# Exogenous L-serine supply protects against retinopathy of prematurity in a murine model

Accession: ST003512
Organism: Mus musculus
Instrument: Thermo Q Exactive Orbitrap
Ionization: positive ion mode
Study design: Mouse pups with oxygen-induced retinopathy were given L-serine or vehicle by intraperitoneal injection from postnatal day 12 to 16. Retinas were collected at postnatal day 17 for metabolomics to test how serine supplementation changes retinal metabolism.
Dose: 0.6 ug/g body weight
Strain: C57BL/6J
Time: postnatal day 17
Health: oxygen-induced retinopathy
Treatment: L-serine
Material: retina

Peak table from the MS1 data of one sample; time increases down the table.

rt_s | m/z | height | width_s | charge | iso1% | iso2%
834 | 340.0267 | 1.2e5 | 47 | - | - | -
834 | 268.1019 | 5.8e4 | 10 | - | - | -
834 | 88.0219 | 2.9e4 | 13 | - | - | -
834 | 627.0961 | 2.5e4 | 12 | - | - | -
834 | 487.0712 | 2.4e4 | 9 | - | - | -
834 | 221.9046 | 2.2e4 | 10 | - | - | -
835 | 184.1152 | 9.1e4 | 8 | - | - | -
835 | 245.0557 | 2.6e4 | 10 | - | - | -
835 | 185.1223 | 2.6e4 | 16 | - | - | -
836 | 203.0460 | 2.9e4 | 13 | - | - | -
836 | 84.6786 | 2.6e4 | 21 | - | - | -
838 | 284.0315 | 6.3e4 | 37 | - | - | -
838 | 192.0317 | 3.3e4 | 119 | - | - | -
838 | 401.1388 | 2.9e4 | 23 | - | - | -
838 | 144.9500 | 2.7e4 | 43 | - | - | -
840 | 183.3841 | 2.2e4 | 21 | - | - | -
841 | 103.0755 | 2.1e5 | 5 | - | - | -
841 | 148.0599 | 1.5e5 | 5 | - | - | -
841 | 102.0915 | 1.4e5 | 5 | - | - | -
841 | 147.0103 | 1.0e5 | 21 | - | - | -
841 | 138.0546 | 7.8e4 | 5 | - | - | -
841 | 129.0657 | 7.7e4 | 5 | - | - | -
841 | 118.0611 | 7.5e4 | 5 | - | - | -
841 | 137.0455 | 5.9e4 | 12 | - | - | -
841 | 241.1536 | 5.7e4 | 9 | - | - | -
841 | 155.0699 | 5.2e4 | 7 | - | - | -
841 | 171.1373 | 3.1e4 | 40 | - | - | -
841 | 85.0288 | 2.9e4 | 7 | - | - | -
841 | 347.2415 | 2.5e4 | 21 | - | - | -
841 | 148.0792 | 2.4e4 | 11 | - | - | -
841 | 111.0441 | 2.3e4 | 5 | - | - | -
844 | 406.1443 | 3.9e4 | 9 | - | - | -
844 | 424.1002 | 3.1e4 | 8 | - | - | -
844 | 527.1565 | 2.7e4 | 8 | - | - | -
846 | 262.1385 | 3.7e4 | 8 | - | - | -
846 | 298.0957 | 3.0e4 | 11 | - | - | -
846 | 198.1229 | 2.3e4 | 176 | - | - | -
847 | 363.9973 | 4.0e4 | 29 | - | - | -
848 | 250.0924 | 7.8e4 | 24 | - | - | -
848 | 309.1367 | 3.0e4 | 28 | - | - | -
854 | 188.0730 | 2.8e4 | 33 | - | - | -
856 | 84.0812 | 2.8e4 | 42 | - | - | -
858 | 276.1543 | 2.3e5 | 9 | 1 | 13 | -
859 | 190.1066 | 7.5e4 | 298 | - | - | -
860 | 371.6030 | 2.5e5 | 8 | 2 | 24 | -
860 | 742.1978 | 1.1e5 | 8 | 1 | 31 | -
860 | 190.0603 | 2.9e4 | 271 | - | - | -
860 | 218.1490 | 2.9e4 | 34 | - | - | -
860 | 456.1206 | 2.7e4 | 7 | - | - | -
860 | 434.1389 | 2.7e4 | 7 | - | - | -
860 | 764.1802 | 2.4e4 | 8 | - | - | -
862 | 136.0615 | 1.9e5 | 84 | - | - | -
862 | 184.1179 | 1.7e5 | 15 | - | - | -
862 | 145.0133 | 2.3e4 | 43 | - | - | -
866 | 113.0459 | 2.5e4 | 62 | - | - | -
867 | 215.0154 | 7.0e4 | 67 | - | - | -
867 | 225.1224 | 4.7e4 | 11 | - | - | -
867 | 218.1240 | 3.2e4 | 8 | - | - | -
869 | 120.1018 | 1.9e5 | 36 | 1 | 4 | -
870 | 241.1285 | 1.1e5 | 11 | - | - | -
870 | 129.1021 | 5.6e4 | 30 | - | - | -
871 | 118.0862 | 1.4e5 | 51 | - | - | -
875 | 219.1331 | 9.1e4 | 10 | 1 | 9 | -
875 | 247.1390 | 2.9e4 | 10 | - | - | -
877 | 184.0286 | 7.3e4 | 11 | - | - | -
877 | 462.1931 | 2.6e4 | 10 | - | - | -
878 | 103.9553 | 6.0e4 | 15 | - | - | -
881 | 190.1178 | 4.3e4 | 10 | - | - | -
881 | 232.1395 | 3.7e4 | 17 | - | - | -
885 | 184.1190 | 5.4e4 | 36 | - | - | -
891 | 537.0968 | 9.1e4 | 11 | 2 | 33 | -
891 | 184.0272 | 6.7e4 | 13 | - | - | -
891 | 103.9554 | 6.2e4 | 7 | - | - | -
891 | 486.0614 | 4.6e4 | 10 | - | - | -
892 | 384.1137 | 3.8e4 | 8 | - | - | -
892 | 252.0716 | 3.2e4 | 7 | - | - | -
892 | 542.0562 | 3.1e4 | 8 | - | - | -
892 | 88.0509 | 2.8e4 | 451 | - | - | -
895 | 689.2085 | 2.4e4 | 11 | - | - | -
900 | 176.9610 | 9.0e4 | 93 | - | - | -
900 | 198.9427 | 3.4e4 | 39 | - | - | -
902 | 256.2625 | 1.2e5 | 265 | - | - | -
902 | 126.0912 | 3.0e4 | 28 | - | - | -
902 | 103.0868 | 2.5e4 | 21 | - | - | -
902 | 200.9972 | 2.3e4 | 105 | - | - | -
903 | 250.9869 | 4.0e4 | 265 | - | - | -
906 | 103.9554 | 6.0e4 | 17 | - | - | -
906 | 319.1602 | 3.0e4 | 11 | - | - | -
906 | 184.0287 | 2.4e4 | 12 | - | - | -
909 | 254.9378 | 2.8e4 | 95 | - | - | -
911 | 220.9246 | 3.3e4 | 73 | - | - | -
913 | 106.0864 | 1.9e5 | 30 | - | - | -
913 | 130.0861 | 2.6e4 | 159 | - | - | -
914 | 142.9477 | 3.3e4 | 70 | - | - | -
914 | 256.9478 | 2.4e4 | 17 | - | - | -
916 | 205.1176 | 1.2e5 | 8 | 1 | 9 | -
921 | 290.1449 | 1.1e5 | 11 | 1 | 11 | -
921 | 706.2236 | 2.7e4 | 34 | - | - | -
921 | 523.9967 | 2.7e4 | 15 | - | - | -
922 | 262.1388 | 1.2e5 | 11 | 1 | 10 | -
922 | 618.1966 | 2.8e4 | 31 | - | - | -
925 | 618.0711 | 3.8e4 | 30 | - | - | -
925 | 160.1803 | 3.3e4 | 42 | - | - | -
927 | 229.0495 | 1.9e5 | 62 | 1 | 10 | 3
927 | 281.0474 | 9.7e4 | 40 | 1 | 6 | -
927 | 263.0368 | 5.0e4 | 40 | - | - | -
927 | 247.1078 | 4.3e4 | 28 | - | - | -
927 | 218.9834 | 3.0e4 | 83 | - | - | -
927 | 618.3219 | 2.3e4 | 28 | - | - | -
928 | 239.0005 | 1.5e5 | 61 | - | - | -
928 | 263.0817 | 3.6e4 | 28 | - | - | -
928 | 175.1185 | 3.3e4 | 81 | - | - | -
928 | 128.9533 | 2.8e4 | 43 | - | - | -
928 | 349.0734 | 2.3e4 | 40 | - | - | -
929 | 297.0213 | 3.0e4 | 40 | - | - | -
931 | 617.8206 | 3.8e4 | 30 | - | - | -
932 | 90.0917 | 1.5e5 | 20 | - | - | -
932 | 328.0626 | 7.1e4 | 7 | - | - | -
934 | 306.0808 | 9.5e4 | 7 | 1 | 12 | -
934 | 184.0283 | 2.3e4 | 32 | - | - | -
935 | 103.9554 | 7.5e4 | 50 | - | - | -
936 | 321.9695 | 8.1e4 | 9 | - | - | -
936 | 401.0489 | 5.3e4 | 11 | - | - | -
936 | 322.1778 | 5.1e4 | 12 | 1 | 23 | -
936 | 706.0801 | 4.8e4 | 6 | - | - | -
936 | 617.9460 | 4.7e4 | 27 | - | - | -
936 | 343.9403 | 4.4e4 | 12 | - | - | -
936 | 304.1232 | 3.5e4 | 17 | - | - | -
936 | 184.0269 | 3.1e4 | 20 | - | - | -
936 | 344.1704 | 2.9e4 | 14 | - | - | -
936 | 174.0391 | 2.8e4 | 7 | - | - | -
936 | 200.1750 | 2.6e4 | 58 | - | - | -
936 | 687.1097 | 2.5e4 | 13 | - | - | -
938 | 84.0448 | 2.5e5 | 10 | - | - | -
938 | 240.0493 | 1.4e5 | 9 | 1 | 14 | -
938 | 223.0445 | 1.4e5 | 174 | 1 | 6 | 7
938 | 176.0337 | 1.1e5 | 9 | 1 | 6 | -
938 | 166.0494 | 1.0e5 | 9 | - | - | -
938 | 425.1387 | 9.1e4 | 9 | 1 | 16 | -
938 | 660.1708 | 8.6e4 | 6 | 1 | 34 | -
938 | 138.0182 | 8.3e4 | 9 | - | - | -
938 | 681.1018 | 7.7e4 | 9 | 1 | 22 | -
938 | 222.0389 | 6.8e4 | 9 | - | - | -
938 | 284.2937 | 6.0e4 | 252 | - | - | -
938 | 156.0287 | 5.8e4 | 9 | - | - | -
938 | 400.0528 | 5.4e4 | 9 | - | - | -
938 | 152.0337 | 5.2e4 | 9 | - | - | -
938 | 621.3165 | 4.7e4 | 34 | - | - | -
938 | 291.0705 | 4.7e4 | 13 | - | - | -
938 | 268.0442 | 4.3e4 | 9 | - | - | -
938 | 441.1337 | 3.9e4 | 7 | - | - | -
938 | 184.1176 | 3.8e4 | 13 | - | - | -
938 | 527.1232 | 3.3e4 | 13 | - | - | -
938 | 827.7538 | 3.1e4 | 6 | 3 | 191 | -
938 | 118.0651 | 3.1e4 | 14 | - | - | -
938 | 184.0601 | 3.0e4 | 7 | - | - | -
938 | 706.3655 | 2.5e4 | 29 | - | - | -
938 | 986.1939 | 2.5e4 | 6 | - | - | -
938 | 263.0491 | 2.4e4 | 9 | - | - | -
938 | 383.1281 | 2.3e4 | 7 | - | - | -
938 | 353.1176 | 2.2e4 | 6 | - | - | -
939 | 189.1226 | 1.0e5 | 116 | 1 | 9 | -
939 | 422.0347 | 4.8e4 | 10 | - | - | -
939 | 102.0552 | 4.3e4 | 18 | - | - | -
939 | 621.5671 | 3.5e4 | 32 | - | - | -
939 | 172.0963 | 3.1e4 | 29 | - | - | -
939 | 145.0136 | 2.7e4 | 24 | - | - | -
941 | 343.9446 | 3.4e4 | 10 | - | - | -
942 | 276.1544 | 1.3e5 | 10 | 1 | 11 | -
942 | 366.0395 | 7.0e4 | 16 | - | - | -
942 | 621.4409 | 4.3e4 | 14 | - | - | -
942 | 160.0752 | 3.3e4 | 22 | - | - | -
944 | 621.8168 | 2.3e4 | 10 | - | - | -
945 | 827.9183 | 4.4e4 | 34 | 3 | 117 | -
946 | 341.0022 | 2.9e4 | 10 | - | - | -
946 | 993.9023 | 2.3e4 | 29 | - | - | -
948 | 709.9313 | 1.1e5 | 35 | - | - | -
948 | 709.7879 | 9.4e4 | 34 | - | - | -
948 | 993.5025 | 2.6e4 | 25 | - | - | -
948 | 993.3017 | 2.3e4 | 21 | 1 | 41 | -
949 | 710.0748 | 1.0e5 | 35 | - | - | -
949 | 621.1909 | 4.0e4 | 28 | 2 | 53 | -
949 | 710.5041 | 3.9e4 | 31 | - | - | -
949 | 993.7029 | 2.9e4 | 27 | - | - | -
951 | 710.2177 | 8.4e4 | 36 | - | - | -
953 | 710.3608 | 5.8e4 | 35 | - | - | -
953 | 144.1016 | 5.0e4 | 11 | - | - | -
955 | 709.6453 | 3.3e4 | 31 | - | - | -
959 | 144.9501 | 2.4e4 | 15 | - | - | -
960 | 399.1434 | 2.5e4 | 52 | - | - | -
963 | 254.9744 | 2.7e4 | 51 | - | - | -
964 | 276.9199 | 2.2e4 | 51 | - | - | -
964 | 254.9379 | 2.2e4 | 59 | - | - | -
966 | 297.0213 | 4.1e4 | 50 | - | - | -
967 | 224.0940 | 2.2e5 | 448 | - | - | -
969 | 281.0474 | 1.4e5 | 50 | - | - | -
969 | 225.1259 | 6.0e4 | 211 | - | - | -
973 | 263.0369 | 6.1e4 | 50 | - | - | -
973 | 263.0817 | 5.8e4 | 47 | - | - | -
973 | 160.1804 | 3.7e4 | 51 | - | - | -
